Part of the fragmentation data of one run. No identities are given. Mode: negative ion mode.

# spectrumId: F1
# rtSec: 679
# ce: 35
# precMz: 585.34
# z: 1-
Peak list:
205.01  84;
235.12  91;
349.32  55;
366.12  50;
367.25  999;
368.22  233;
380.29  99;
394.18  34;
409.10  316;
422.14  37;
449.67  33;
495.89  48;
516.76  69;
517.81  56;
528.74  39;
537.23  41;
537.95  193;
538.92  182;
539.93  141;
567.70  52
//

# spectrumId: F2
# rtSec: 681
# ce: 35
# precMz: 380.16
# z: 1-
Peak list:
146.02  572;
146.96  35;
218.19  49;
263.13  36;
265.03  57;
290.12  145;
302.09  124;
308.04  577;
309.12  57;
334.95  37;
362.06  999;
363.16  170
//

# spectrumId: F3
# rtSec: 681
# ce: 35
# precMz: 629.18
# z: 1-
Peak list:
393.15  33;
470.21  45;
495.07  49;
509.18  70;
513.08  391;
514.04  999;
515.02  188;
581.76  38;
582.80  50;
583.86  37;
611.05  134;
612.15  54
//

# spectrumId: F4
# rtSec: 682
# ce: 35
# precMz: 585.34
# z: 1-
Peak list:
205.02  67;
235.15  114;
349.28  42;
367.23  999;
368.22  240;
380.12  134;
409.24  279;
410.13  117;
421.15  61;
448.17  64;
450.16  85;
480.36  43;
500.73  41;
515.97  119;
516.95  63;
517.82  62;
537.80  449;
538.98  267;
539.93  116;
540.71  47;
565.83  52;
566.86  57
//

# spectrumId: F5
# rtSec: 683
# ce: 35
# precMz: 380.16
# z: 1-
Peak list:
146.01  578;
200.15  42;
218.09  46;
218.93  40;
265.14  34;
290.14  119;
302.19  107;
308.06  630;
309.14  88;
334.91  55;
362.08  999;
363.13  162
//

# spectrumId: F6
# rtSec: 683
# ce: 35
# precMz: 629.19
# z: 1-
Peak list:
287.05  46;
393.16  81;
470.08  41;
494.99  57;
509.03  43;
512.12  42;
513.09  441;
514.06  999;
515.09  168;
582.72  33;
583.71  35;
611.11  193;
612.08  63
//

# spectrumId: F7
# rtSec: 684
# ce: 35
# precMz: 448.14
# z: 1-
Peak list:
205.00  88;
380.13  506;
381.04  92;
402.03  999;
403.03  216;
414.80  123;
416.83  60
//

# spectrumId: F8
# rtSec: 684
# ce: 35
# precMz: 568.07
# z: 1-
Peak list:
207.05  206;
304.12  130;
347.83  999;
348.76  74;
388.10  56;
415.95  35;
484.68  31;
498.86  74;
499.91  53;
500.94  52;
520.77  41;
521.73  244;
522.55  84;
548.89  34;
549.65  54
//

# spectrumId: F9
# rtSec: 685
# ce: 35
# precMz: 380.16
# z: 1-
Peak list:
145.97  585;
147.07  52;
200.00  37;
218.06  54;
218.93  66;
265.04  48;
290.17  140;
291.12  31;
302.07  131;
308.00  690;
308.98  75;
362.09  999;
363.11  167
//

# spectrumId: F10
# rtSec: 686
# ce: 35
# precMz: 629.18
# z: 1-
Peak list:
231.09  42;
261.09  42;
286.98  35;
393.08  66;
394.13  39;
470.46  40;
495.01  47;
509.14  88;
511.86  54;
513.05  524;
514.09  999;
515.19  256;
581.86  67;
582.88  37;
583.92  54;
611.01  228;
612.10  91
//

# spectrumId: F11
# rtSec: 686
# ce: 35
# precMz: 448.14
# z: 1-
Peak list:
204.95  111;
378.80  38;
380.08  463;
381.17  109;
401.98  999;
402.99  223;
414.93  100;
416.86  84
//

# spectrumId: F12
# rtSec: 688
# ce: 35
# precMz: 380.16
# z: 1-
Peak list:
145.97  579;
200.05  30;
218.05  41;
219.00  36;
263.04  47;
264.97  119;
290.06  109;
291.09  31;
302.14  232;
308.04  684;
309.19  85;
310.79  35;
322.86  38;
332.88  40;
334.84  76;
362.08  999;
363.20  195
//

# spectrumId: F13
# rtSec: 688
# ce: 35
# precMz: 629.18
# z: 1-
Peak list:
393.13  56;
495.16  36;
509.18  51;
512.99  486;
514.01  999;
515.12  143;
582.41  32;
583.65  32;
611.07  169;
612.09  35
//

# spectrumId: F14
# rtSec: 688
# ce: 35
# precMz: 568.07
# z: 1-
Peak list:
207.06  217;
303.93  147;
322.92  66;
324.32  31;
347.06  133;
347.88  999;
348.82  63;
386.84  36;
432.96  55;
448.16  48;
482.37  33;
483.28  39;
484.61  72;
498.81  137;
499.99  56;
500.72  61;
510.87  48;
520.28  37;
521.27  224;
522.00  100;
522.70  65;
523.30  59
//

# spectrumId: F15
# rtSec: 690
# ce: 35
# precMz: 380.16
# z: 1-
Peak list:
146.04  626;
147.11  37;
217.99  60;
218.82  72;
263.07  34;
265.06  150;
290.07  117;
294.88  44;
301.33  66;
302.17  407;
303.16  54;
308.00  628;
309.13  97;
310.77  46;
320.89  35;
322.97  74;
332.89  35;
334.86  124;
335.86  30;
336.98  32;
362.01  999;
363.12  171
//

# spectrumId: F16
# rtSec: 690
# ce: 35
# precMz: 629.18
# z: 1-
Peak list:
286.83  40;
393.11  75;
467.09  44;
470.03  57;
495.05  52;
508.89  40;
513.09  461;
514.06  999;
515.15  185;
545.67  31;
559.98  34;
582.55  76;
583.73  66;
610.95  259;
612.05  45
//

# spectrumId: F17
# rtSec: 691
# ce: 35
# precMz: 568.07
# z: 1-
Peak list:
207.07  219;
218.96  40;
303.88  153;
306.18  33;
347.81  999;
348.86  52;
484.79  31;
498.99  41;
500.68  112;
508.88  37;
520.80  122;
521.72  181;
522.88  69
//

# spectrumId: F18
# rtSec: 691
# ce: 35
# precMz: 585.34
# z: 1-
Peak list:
215.15  39;
235.08  74;
349.14  39;
362.81  32;
367.19  999;
368.26  192;
405.08  32;
409.09  214;
410.04  70;
420.96  34;
466.73  32;
495.89  37;
500.81  33;
516.59  85;
528.74  33;
537.76  203;
538.82  183;
539.64  105;
565.55  39;
566.78  35
//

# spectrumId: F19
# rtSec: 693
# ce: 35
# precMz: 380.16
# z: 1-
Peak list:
146.13  596;
218.75  260;
242.91  82;
265.06  371;
290.15  114;
294.93  74;
301.12  66;
302.08  852;
303.18  208;
308.02  703;
309.04  96;
310.67  71;
321.09  60;
322.79  120;
332.89  107;
334.03  81;
334.87  290;
335.90  71;
336.85  92;
360.87  68;
362.03  999;
363.04  272
//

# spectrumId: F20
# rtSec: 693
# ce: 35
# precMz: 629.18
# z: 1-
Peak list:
231.11  33;
287.00  37;
347.62  40;
377.07  41;
393.15  37;
470.00  35;
495.12  71;
509.09  84;
513.08  433;
514.09  999;
515.05  229;
581.79  53;
583.00  60;
583.81  90;
611.06  234;
611.99  61
//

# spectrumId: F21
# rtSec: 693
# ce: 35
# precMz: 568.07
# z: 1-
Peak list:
207.05  246;
218.85  87;
303.99  170;
322.87  45;
347.79  999;
348.95  42;
387.81  39;
464.70  32;
482.94  41;
498.53  38;
499.78  38;
500.90  93;
510.96  34;
520.72  106;
521.83  149;
522.70  73;
548.17  34;
548.86  46;
549.70  32
//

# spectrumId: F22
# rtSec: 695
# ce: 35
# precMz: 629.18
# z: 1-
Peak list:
333.38  33;
393.19  83;
495.09  80;
509.05  42;
513.15  634;
514.10  999;
515.18  200;
581.35  37;
582.20  51;
583.90  66;
585.67  44;
610.36  46;
611.16  178;
612.16  70
//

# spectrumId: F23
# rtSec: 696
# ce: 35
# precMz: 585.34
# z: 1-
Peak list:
215.14  31;
235.17  89;
349.11  40;
364.78  50;
367.26  999;
368.28  102;
403.96  33;
409.21  211;
500.71  36;
516.13  49;
516.90  41;
517.83  51;
525.35  33;
536.72  32;
537.88  188;
538.88  133;
539.86  151;
540.72  35
//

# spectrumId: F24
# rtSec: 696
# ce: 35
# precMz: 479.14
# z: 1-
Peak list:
218.95  36;
291.00  62;
387.91  93;
420.72  44;
432.10  110;
432.99  999;
433.94  38
//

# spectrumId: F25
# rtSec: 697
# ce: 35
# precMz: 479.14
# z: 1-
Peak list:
291.03  68;
387.95  100;
409.72  31;
411.93  32;
431.89  70;
432.95  999;
434.00  48
//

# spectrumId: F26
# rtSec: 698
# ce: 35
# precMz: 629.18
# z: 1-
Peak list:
286.99  32;
393.11  37;
470.08  37;
495.13  36;
509.10  35;
513.05  367;
514.10  999;
515.13  180;
582.21  44;
583.11  47;
584.01  34;
610.97  140;
611.99  53
//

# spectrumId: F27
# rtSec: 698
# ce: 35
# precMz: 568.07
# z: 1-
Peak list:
207.05  195;
304.08  173;
347.86  999;
432.78  34;
482.82  41;
484.57  38;
498.74  35;
508.67  37;
520.65  77;
521.76  191;
522.67  105;
523.64  48
//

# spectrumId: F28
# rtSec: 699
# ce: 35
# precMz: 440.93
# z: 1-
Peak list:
160.96  103;
162.88  107;
218.80  999;
219.88  141;
220.94  914;
221.98  54;
241.02  63;
280.01  31;
286.66  93;
287.77  38;
289.00  100;
354.91  52;
355.92  33;
356.83  151;
371.99  63;
372.79  185;
393.05  35;
393.86  59;
394.86  68;
395.76  77;
396.75  31;
422.99  38
//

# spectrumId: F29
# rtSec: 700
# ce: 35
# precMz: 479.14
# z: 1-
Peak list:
290.90  59;
387.95  97;
431.94  83;
433.01  999;
434.13  37
//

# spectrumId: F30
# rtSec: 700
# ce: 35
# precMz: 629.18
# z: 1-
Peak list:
314.92  34;
392.97  46;
467.13  49;
488.96  41;
495.12  50;
509.12  63;
510.10  33;
512.99  486;
514.05  999;
515.08  238;
581.53  51;
582.80  87;
583.79  46;
610.98  240;
612.24  67
//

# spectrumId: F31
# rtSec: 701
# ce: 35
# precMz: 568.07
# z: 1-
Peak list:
207.02  249;
304.13  132;
322.92  51;
347.86  999;
348.93  51;
386.97  42;
450.91  46;
483.30  34;
498.82  46;
499.74  47;
500.93  76;
510.64  46;
520.89  45;
521.76  242;
522.79  147;
524.81  30;
548.81  51
//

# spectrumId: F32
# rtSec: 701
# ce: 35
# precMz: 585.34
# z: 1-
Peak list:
215.09  55;
216.95  36;
235.23  135;
349.28  73;
367.15  999;
368.17  208;
409.18  358;
410.23  73;
421.05  70;
466.81  45;
499.71  42;
500.87  36;
516.19  35;
516.80  100;
524.96  35;
526.79  46;
528.77  33;
537.89  216;
538.82  169;
539.66  122;
540.63  51;
541.88  31
//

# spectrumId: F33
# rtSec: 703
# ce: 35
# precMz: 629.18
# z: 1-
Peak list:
333.01  36;
393.22  75;
467.05  36;
495.11  58;
509.15  31;
513.02  392;
514.07  999;
515.08  187;
560.87  34;
581.67  45;
582.93  53;
583.83  51;
611.10  210
//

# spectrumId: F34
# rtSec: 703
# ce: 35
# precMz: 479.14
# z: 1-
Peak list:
220.90  31;
291.01  162;
385.87  33;
387.94  170;
409.92  85;
410.90  34;
412.01  46;
420.67  69;
431.86  176;
433.00  999;
433.97  44;
444.23  56
//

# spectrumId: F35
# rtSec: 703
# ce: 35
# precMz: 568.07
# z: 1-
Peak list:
207.02  205;
218.99  41;
304.09  176;
323.09  43;
324.11  38;
347.32  68;
347.95  999;
349.00  39;
388.08  46;
448.59  38;
482.47  32;
500.52  88;
510.75  37;
520.73  108;
521.74  146;
522.80  44;
550.90  35
//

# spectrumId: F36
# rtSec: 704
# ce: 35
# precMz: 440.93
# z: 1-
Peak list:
160.97  124;
162.92  106;
218.90  999;
220.12  305;
220.94  735;
222.01  51;
241.07  110;
286.86  172;
288.74  163;
353.76  31;
354.70  38;
356.92  71;
370.98  73;
372.22  64;
372.87  191;
393.09  37;
393.81  53;
394.84  91;
395.83  143;
396.70  67;
420.99  33;
421.85  41
//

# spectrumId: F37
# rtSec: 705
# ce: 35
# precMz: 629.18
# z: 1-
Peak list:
286.94  33;
376.93  34;
393.08  100;
464.86  36;
488.92  48;
495.02  38;
509.07  60;
513.07  493;
514.07  999;
515.17  271;
581.45  34;
582.54  56;
584.01  45;
611.02  206;
612.08  50
//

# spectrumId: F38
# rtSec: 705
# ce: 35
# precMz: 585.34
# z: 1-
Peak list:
235.07  122;
349.07  64;
367.26  999;
368.23  206;
409.07  236;
410.14  49;
448.89  50;
499.88  65;
502.10  33;
515.99  60;
516.82  81;
518.66  57;
526.92  36;
537.79  124;
538.80  68;
539.78  128;
540.74  62
//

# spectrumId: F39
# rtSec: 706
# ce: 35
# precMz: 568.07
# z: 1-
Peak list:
206.98  332;
304.05  154;
323.95  64;
347.22  74;
347.86  999;
348.81  75;
387.61  65;
448.82  31;
484.07  88;
484.99  37;
498.24  34;
499.83  96;
500.81  39;
508.86  41;
520.84  133;
521.75  118;
522.66  81;
523.74  63;
530.76  34;
548.96  68
//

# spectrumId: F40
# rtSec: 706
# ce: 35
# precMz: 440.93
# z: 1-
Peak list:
161.01  115;
162.90  74;
218.80  999;
220.01  199;
221.00  749;
221.87  59;
240.97  54;
286.90  105;
288.92  74;
354.86  33;
355.74  31;
356.84  69;
371.25  47;
372.71  171;
373.87  33;
393.92  79;
394.90  134;
395.93  86;
396.86  50;
403.09  34;
421.09  30;
421.76  57
//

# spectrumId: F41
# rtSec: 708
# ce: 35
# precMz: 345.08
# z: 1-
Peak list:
276.93  50;
299.00  999;
300.00  79
//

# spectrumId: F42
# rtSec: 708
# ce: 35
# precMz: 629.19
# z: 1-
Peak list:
365.94  32;
488.74  35;
509.11  46;
513.09  500;
514.11  999;
515.04  220;
582.73  90;
583.79  58;
585.70  42;
611.03  144;
612.09  71
//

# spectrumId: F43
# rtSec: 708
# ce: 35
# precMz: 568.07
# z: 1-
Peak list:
207.05  286;
218.98  85;
304.17  216;
324.21  33;
347.29  135;
347.97  999;
387.80  39;
403.27  36;
465.12  31;
480.88  40;
483.75  66;
498.20  31;
498.97  38;
499.72  53;
500.71  56;
520.45  44;
521.64  284;
522.74  114;
523.77  31;
548.50  47
//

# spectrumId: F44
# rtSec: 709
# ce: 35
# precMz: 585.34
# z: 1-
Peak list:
214.97  45;
235.05  36;
340.95  47;
367.13  999;
368.20  157;
405.82  33;
409.19  244;
410.29  67;
421.00  51;
449.93  52;
459.99  34;
500.94  55;
501.75  37;
516.92  36;
518.82  36;
529.00  32;
537.23  37;
537.85  56;
538.84  80;
539.78  78;
540.84  47;
562.21  53
//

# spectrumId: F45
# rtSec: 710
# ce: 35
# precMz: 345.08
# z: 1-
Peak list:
178.96  46;
276.95  45;
298.92  999;
300.01  80
//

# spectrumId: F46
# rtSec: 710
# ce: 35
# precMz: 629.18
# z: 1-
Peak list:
287.10  46;
393.06  67;
470.06  31;
491.78  36;
495.01  45;
509.00  45;
513.05  538;
514.06  999;
515.06  218;
544.78  34;
559.58  32;
581.48  51;
582.77  106;
583.87  50;
611.06  150;
611.98  61
//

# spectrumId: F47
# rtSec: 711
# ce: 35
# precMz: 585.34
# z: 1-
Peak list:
216.94  42;
235.03  103;
349.26  80;
367.13  999;
368.05  186;
409.19  287;
410.37  56;
419.15  42;
421.14  91;
422.87  34;
495.90  44;
499.82  59;
500.69  47;
501.98  53;
516.60  47;
517.84  35;
529.13  152;
537.48  81;
538.45  67;
539.11  141;
539.88  116;
566.88  46
//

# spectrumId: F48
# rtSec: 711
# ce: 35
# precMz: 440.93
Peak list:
160.90  143;
162.89  75;
218.98  962;
219.91  187;
220.98  999;
240.94  75;
261.12  37;
274.95  38;
277.23  36;
286.95  87;
288.98  85;
304.83  35;
356.78  131;
372.86  183;
393.37  83;
394.60  179;
395.72  239;
396.95  109;
403.06  110;
403.98  70;
405.04  35;
421.04  54
//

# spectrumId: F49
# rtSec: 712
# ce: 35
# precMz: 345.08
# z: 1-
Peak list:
164.01  35;
179.00  113;
276.10  37;
277.04  47;
298.99  999;
300.05  110
//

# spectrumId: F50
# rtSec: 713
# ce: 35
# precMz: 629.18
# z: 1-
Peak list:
286.99  33;
333.06  44;
393.06  46;
466.88  32;
509.05  74;
510.11  33;
513.11  496;
514.13  999;
515.10  195;
581.58  38;
582.72  91;
583.52  80;
584.32  38;
610.98  258;
612.06  72
//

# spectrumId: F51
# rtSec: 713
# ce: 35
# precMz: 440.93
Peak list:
160.98  100;
162.93  57;
218.88  999;
219.98  150;
220.94  776;
221.89  39;
222.94  40;
241.13  74;
286.94  39;
288.93  65;
356.78  56;
370.94  33;
371.95  68;
372.96  79;
380.73  37;
392.89  46;
393.84  71;
394.93  212;
395.97  123;
397.00  96;
421.06  51
//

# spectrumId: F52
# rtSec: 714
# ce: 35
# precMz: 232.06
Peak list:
163.93  999;
164.99  117
//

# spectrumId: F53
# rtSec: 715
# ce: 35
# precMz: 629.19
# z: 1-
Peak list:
287.10  35;
393.16  103;
394.09  38;
494.88  30;
513.10  472;
514.08  999;
515.14  261;
561.23  38;
581.81  72;
582.79  55;
583.48  39;
610.87  213;
611.95  103
//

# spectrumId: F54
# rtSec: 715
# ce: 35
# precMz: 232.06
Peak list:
163.99  999;
165.11  108
//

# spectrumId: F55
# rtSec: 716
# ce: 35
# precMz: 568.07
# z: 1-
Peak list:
206.98  139;
218.95  33;
304.09  158;
322.80  47;
347.81  999;
401.01  32;
401.98  58;
403.16  54;
447.32  31;
463.95  35;
481.91  48;
499.85  43;
500.69  32;
520.78  95;
521.65  107;
522.36  39;
523.15  34;
539.84  39
//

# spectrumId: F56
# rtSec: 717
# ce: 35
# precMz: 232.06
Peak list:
164.03  999;
164.98  111
//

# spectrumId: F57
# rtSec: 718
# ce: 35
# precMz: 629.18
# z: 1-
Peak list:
286.93  56;
393.19  49;
494.99  69;
509.05  42;
513.08  423;
514.09  999;
515.19  160;
559.17  31;
560.06  31;
581.81  50;
582.93  70;
611.00  267
//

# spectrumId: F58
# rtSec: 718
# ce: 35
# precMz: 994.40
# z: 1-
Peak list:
525.09  114;
625.44  43;
626.06  38;
668.12  524;
669.15  41;
709.94  999;
710.95  71;
727.20  115;
727.87  999;
728.73  98;
807.43  35;
827.88  60;
828.80  401;
946.05  34;
947.24  91
//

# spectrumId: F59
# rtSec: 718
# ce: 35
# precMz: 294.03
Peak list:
111.81  106;
112.84  189;
127.88  141;
147.04  50;
155.93  999;
156.98  33;
162.90  72;
163.98  517;
164.97  69;
174.01  509;
191.02  58;
202.98  61;
218.76  312;
220.91  142;
227.00  40;
234.83  55;
236.32  32;
246.93  90;
247.94  62;
248.89  37;
266.03  39;
275.82  41
//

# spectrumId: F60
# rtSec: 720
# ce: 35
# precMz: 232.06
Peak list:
163.98  999;
165.01  111
//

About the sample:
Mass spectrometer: Thermo Scientific LTQ FT
